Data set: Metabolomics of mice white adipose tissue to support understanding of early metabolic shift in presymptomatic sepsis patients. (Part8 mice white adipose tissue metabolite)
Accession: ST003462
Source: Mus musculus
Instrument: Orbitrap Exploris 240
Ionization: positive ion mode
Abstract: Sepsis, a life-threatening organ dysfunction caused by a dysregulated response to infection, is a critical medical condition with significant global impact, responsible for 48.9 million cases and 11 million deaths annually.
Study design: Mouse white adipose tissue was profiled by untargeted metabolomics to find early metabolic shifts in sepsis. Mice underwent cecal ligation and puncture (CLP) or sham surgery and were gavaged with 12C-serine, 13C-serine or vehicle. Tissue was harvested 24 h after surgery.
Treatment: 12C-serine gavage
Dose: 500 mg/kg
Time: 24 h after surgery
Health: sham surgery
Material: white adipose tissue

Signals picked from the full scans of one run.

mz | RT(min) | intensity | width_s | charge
187.133 | 10.63 | 1.1e5 | 27 | -
457.400 | 10.63 | 1.0e5 | 3 | -
135.080 | 10.63 | 9.7e4 | 10 | -
352.246 | 10.64 | 1.2e5 | 3 | -
111.080 | 10.64 | 1.0e5 | 85 | -
142.123 | 10.64 | 8.3e4 | 14 | -
422.311 | 10.64 | 7.1e4 | 4 | -
361.222 | 10.64 | 6.1e4 | 11 | -
173.117 | 10.65 | 2.4e5 | 8 | -
188.128 | 10.65 | 2.3e5 | 6 | -
341.209 | 10.65 | 1.8e5 | 5 | -
320.279 | 10.65 | 1.6e5 | 4 | -
771.476 | 10.65 | 1.1e5 | 5 | 2
211.206 | 10.65 | 9.8e4 | 4 | -
415.211 | 10.65 | 8.5e4 | 50 | -
97.101 | 10.65 | 7.6e4 | 4 | -
131.070 | 10.66 | 8.0e4 | 32 | -
199.133 | 10.66 | 6.7e4 | 4 | -
229.143 | 10.66 | 6.2e4 | 12 | -
469.393 | 10.67 | 1.5e5 | 11 | -
319.284 | 10.67 | 1.0e5 | 18 | -
446.802 | 10.67 | 7.5e4 | 28 | -
133.959 | 10.67 | 6.5e4 | 10 | -
749.463 | 10.68 | 1.5e5 | 5 | 2
137.096 | 10.68 | 9.5e4 | 88 | -
318.264 | 10.68 | 6.9e4 | 11 | -
619.527 | 10.69 | 8.3e4 | 12 | -
631.894 | 10.69 | 6.9e4 | 3 | -
88.022 | 10.69 | 5.6e4 | 9 | -
727.450 | 10.70 | 2.3e5 | 5 | 2
732.547 | 10.70 | 2.0e5 | 5 | 1
507.793 | 10.70 | 8.4e4 | 43 | -
199.126 | 10.70 | 7.7e4 | 13 | -
503.799 | 10.70 | 6.8e4 | 5 | -
291.195 | 10.70 | 6.7e4 | 12 | -
218.212 | 10.70 | 5.9e4 | 4 | -
705.437 | 10.71 | 2.5e5 | 7 | 1
261.221 | 10.71 | 1.8e5 | 5 | -
257.247 | 10.71 | 8.8e4 | 50 | -
225.185 | 10.71 | 8.7e4 | 9 | -
253.180 | 10.71 | 8.1e4 | 37 | -
518.812 | 10.71 | 7.7e4 | 39 | -
237.185 | 10.71 | 7.6e4 | 14 | -
700.427 | 10.71 | 5.9e4 | 3 | -
688.521 | 10.72 | 2.6e5 | 6 | 1
457.350 | 10.72 | 1.4e5 | 5 | -
559.289 | 10.72 | 1.4e5 | 4 | -
267.231 | 10.72 | 7.9e4 | 27 | -
481.817 | 10.72 | 7.6e4 | 6 | -
135.102 | 10.72 | 7.3e4 | 8 | -
125.032 | 10.72 | 6.7e4 | 5 | -
337.272 | 10.72 | 6.6e4 | 28 | -
193.970 | 10.72 | 6.5e4 | 14 | -
401.337 | 10.73 | 1.8e5 | 5 | 1
154.123 | 10.73 | 6.2e4 | 11 | -
521.772 | 10.73 | 5.7e4 | 11 | -
683.424 | 10.75 | 4.4e5 | 6 | 2
705.939 | 10.75 | 2.3e5 | 7 | 2
115.039 | 10.75 | 1.4e5 | 12 | -
144.983 | 10.75 | 8.5e4 | 15 | -
67.054 | 10.75 | 7.0e4 | 7 | -
380.301 | 10.75 | 6.7e4 | 7 | -
281.210 | 10.75 | 6.7e4 | 13 | -
467.301 | 10.75 | 5.5e4 | 4 | -
644.494 | 10.76 | 3.4e5 | 6 | -
483.377 | 10.76 | 1.1e5 | 20 | -
237.221 | 10.76 | 7.0e4 | 31 | -
206.988 | 10.76 | 6.7e4 | 16 | -
174.962 | 10.77 | 7.3e4 | 5 | -
207.159 | 10.77 | 6.9e4 | 5 | -
158.117 | 10.77 | 5.7e4 | 7 | -
111.055 | 10.77 | 5.2e4 | 6 | -
661.411 | 10.78 | 5.1e5 | 5 | 2
600.468 | 10.78 | 5.0e5 | 5 | 1
470.350 | 10.78 | 7.9e4 | 7 | -
514.377 | 10.78 | 6.5e4 | 8 | -
565.855 | 10.79 | 9.0e4 | 42 | -
285.298 | 10.79 | 6.6e4 | 16 | -
632.277 | 10.79 | 5.8e4 | 6 | -
150.112 | 10.79 | 5.5e4 | 5 | -
556.442 | 10.80 | 5.0e5 | 6 | -
760.464 | 10.80 | 7.3e4 | 14 | -
640.902 | 10.80 | 7.2e4 | 4 | -
114.066 | 10.80 | 5.8e4 | 6 | -
245.051 | 10.80 | 5.3e4 | 9 | -
70.073 | 10.81 | 6.6e4 | 13 | -
141.001 | 10.81 | 6.2e4 | 16 | -
153.127 | 10.81 | 6.0e4 | 6 | -
347.125 | 10.81 | 5.3e4 | 7 | -
529.382 | 10.82 | 1.1e5 | 4 | -
97.101 | 10.82 | 7.1e4 | 7 | -
535.335 | 10.82 | 6.8e4 | 8 | -
455.288 | 10.82 | 6.7e4 | 5 | -
253.946 | 10.82 | 6.0e4 | 5 | -
608.385 | 10.82 | 5.9e4 | 4 | -
119.086 | 10.82 | 5.5e4 | 8 | -
503.887 | 10.83 | 1.3e5 | 12 | -
700.263 | 10.83 | 1.0e5 | 116 | -
358.308 | 10.83 | 1.0e5 | 9 | -
369.428 | 10.83 | 9.9e4 | 52 | -
